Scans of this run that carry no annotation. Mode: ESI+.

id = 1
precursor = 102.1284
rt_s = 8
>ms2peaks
60.0462;100.0 / 60.0823;10.8 / 102.1258;35.8

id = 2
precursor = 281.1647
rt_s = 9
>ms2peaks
149.0224;48.9 / 150.0260;69.4 / 151.0268;100.0 / 206.0897;7.5 /
207.0897;17.9 / 281.1642;28.5

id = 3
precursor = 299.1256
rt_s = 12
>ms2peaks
96.9497;10.1 / 130.9361;75.9 / 153.0100;5.9 / 156.0983;4.8 /
180.9751;4.0 / 186.9978;100.0 / 243.0604;45.7 / 299.1223;82.3

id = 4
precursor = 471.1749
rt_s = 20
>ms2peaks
89.0568;1.4 / 103.0366;2.4 / 117.0532;2.0 / 133.0839;1.8 /
265.0942;1.4 / 266.1018;2.5 / 269.1238;1.5 / 281.1255;2.4 /
285.1205;2.7 / 297.1122;2.6 / 299.1325;12.9 / 301.1136;1.8 /
311.1361;1.6 / 325.1139;24.4 / 326.1222;2.4 / 327.1314;2.1 /
329.1500;1.5 / 351.1271;2.8 / 369.1410;1.5 / 371.1531;13.9 /
383.1414;1.3 / 383.1567;1.5 / 411.1476;11.1 / 428.1534;1.6 /
429.1576;17.3 / 453.1621;4.4 / 462.7982;5.6 / 471.1683;100.0

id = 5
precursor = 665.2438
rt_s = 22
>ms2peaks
188.0693;3.0 / 233.0909;2.9 / 270.1108;2.1 / 291.0973;1.2 /
297.1222;1.2 / 298.1067;4.2 / 299.1380;1.8 / 315.0852;1.8 /
315.1322;27.1 / 333.1065;12.4 / 341.1118;1.4 / 425.1342;3.8 /
443.1438;21.8 / 461.1524;9.3 / 511.1952;6.0 / 528.2004;4.0 /
529.2059;24.1 / 530.1920;3.4 / 547.2130;4.3 / 569.2001;3.1 /
587.2090;17.3 / 605.2222;2.4 / 629.2189;12.0 / 647.2328;29.3 /
648.2366;5.3 / 665.2438;100.0

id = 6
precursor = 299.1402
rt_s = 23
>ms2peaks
130.9382;2.0 / 135.0020;44.6 / 187.0003;4.3 / 195.0958;1.9 /
197.1040;3.2 / 198.1169;1.9 / 211.1212;7.2 / 212.1309;3.4 /
217.0040;3.2 / 217.0789;5.0 / 224.0929;1.9 / 225.1026;8.3 /
239.1178;5.5 / 240.1254;3.3 / 255.1085;1.9 / 257.1288;3.1 /
271.1434;10.0 / 284.1168;3.1 / 299.1382;100.0

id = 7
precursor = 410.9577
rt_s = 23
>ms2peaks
82.9456;11.5 / 104.9921;35.4 / 112.8969;7.0 / 164.9505;6.1 /
164.9911;6.6 / 186.9944;57.6 / 188.9988;4.8 / 242.9604;4.1 /
244.9521;5.0 / 246.9507;100.0 / 246.9946;8.6 / 247.0343;6.2 /
247.0720;7.9 / 247.0896;12.0 / 260.9279;10.6 / 268.9982;84.2 /
271.0002;6.4 / 285.0053;7.7 / 313.0310;6.5 / 328.9485;6.9 /
329.0072;35.7 / 329.0713;5.5 / 329.0918;6.8 / 329.1608;5.5 /
350.9192;9.0 / 351.0012;12.3 / 352.8750;4.7 / 410.9568;77.0

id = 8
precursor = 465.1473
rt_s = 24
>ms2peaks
120.9649;5.3 / 136.9393;64.4 / 186.9942;5.0 / 202.9679;19.7 /
218.9427;41.5 / 284.9709;34.7 / 300.9462;100.0 / 301.1399;18.1 /
366.9746;4.3 / 382.9482;11.8

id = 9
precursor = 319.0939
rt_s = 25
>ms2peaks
94.9270;0.9 / 136.9396;7.8 / 138.9369;15.0 / 218.9432;3.8 /
220.9404;8.4 / 234.9113;0.7 / 236.9144;4.2 / 274.9109;0.9 /
301.1418;1.0 / 302.1000;0.7 / 319.0956;100.0

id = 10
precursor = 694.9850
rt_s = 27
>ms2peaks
133.0845;19.8 / 191.1300;12.9 / 202.9688;19.4 / 268.9900;15.7 /
284.9742;68.9 / 300.9525;11.8 / 318.9192;11.0 / 340.8793;10.9 /
366.9768;34.1 / 425.1377;61.1 / 427.1318;12.3 / 432.9959;27.3 /
448.9791;26.3 / 498.8892;13.2 / 530.9855;100.0 / 531.0276;11.7 /
531.0764;16.6 / 596.8549;12.4 / 597.3167;12.4 / 612.9860;16.8 /
635.1520;18.2 / 645.8737;65.2 / 646.3651;15.1 / 646.3840;30.5 /
653.8326;17.3 / 659.1609;16.3 / 664.8954;19.7 / 686.4227;15.5

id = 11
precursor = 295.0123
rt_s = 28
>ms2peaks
128.9522;1.8 / 136.9395;5.9 / 144.9296;2.5 / 149.0185;1.9 /
152.0592;1.6 / 157.0483;1.7 / 161.0980;1.4 / 162.0963;2.5 /
163.0818;2.1 / 195.0758;4.3 / 203.1034;1.9 / 204.1021;3.3 /
213.0864;9.3 / 219.0736;1.6 / 221.1184;3.6 / 225.1004;4.0 /
235.1318;1.7 / 249.1128;1.6 / 249.1223;1.4 / 253.0979;6.5 /
277.1146;2.2 / 277.1347;1.8 / 277.1820;1.8 / 277.1991;2.2 /
277.2178;6.7 / 278.1200;1.5 / 278.1772;2.6 / 295.0129;100.0

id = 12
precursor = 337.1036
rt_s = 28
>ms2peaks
59.0626;21.8 / 104.9925;4.0 / 105.0274;1.1 / 160.9977;1.1 /
172.9804;1.7 / 186.9897;2.4 / 203.0661;1.0 / 217.1496;1.0 /
221.1529;2.4 / 239.0643;1.4 / 239.1228;1.2 / 239.1581;1.9 /
254.9822;1.1 / 255.0799;19.6 / 255.1210;3.2 / 255.1390;1.6 /
255.1542;2.3 / 268.9995;2.5 / 277.0876;3.7 / 277.1140;3.5 /
278.1538;2.7 / 279.0418;1.2 / 279.0962;2.8 / 283.2043;1.5 /
301.1759;1.2 / 307.1043;5.0 / 319.2034;2.4 / 337.1054;100.0

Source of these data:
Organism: Homo sapiens
Study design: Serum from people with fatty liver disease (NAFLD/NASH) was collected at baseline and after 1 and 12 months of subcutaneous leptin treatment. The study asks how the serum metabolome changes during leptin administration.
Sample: material: serum; clinical group: fatty liver disease (NAFLD); treatment: subcutaneous leptin; time: 12 months; method: positive mode QTOF
Dataset: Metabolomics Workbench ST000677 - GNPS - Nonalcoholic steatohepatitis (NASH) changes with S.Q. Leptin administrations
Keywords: Metabolomics Workbench, ST000677, MS analysis
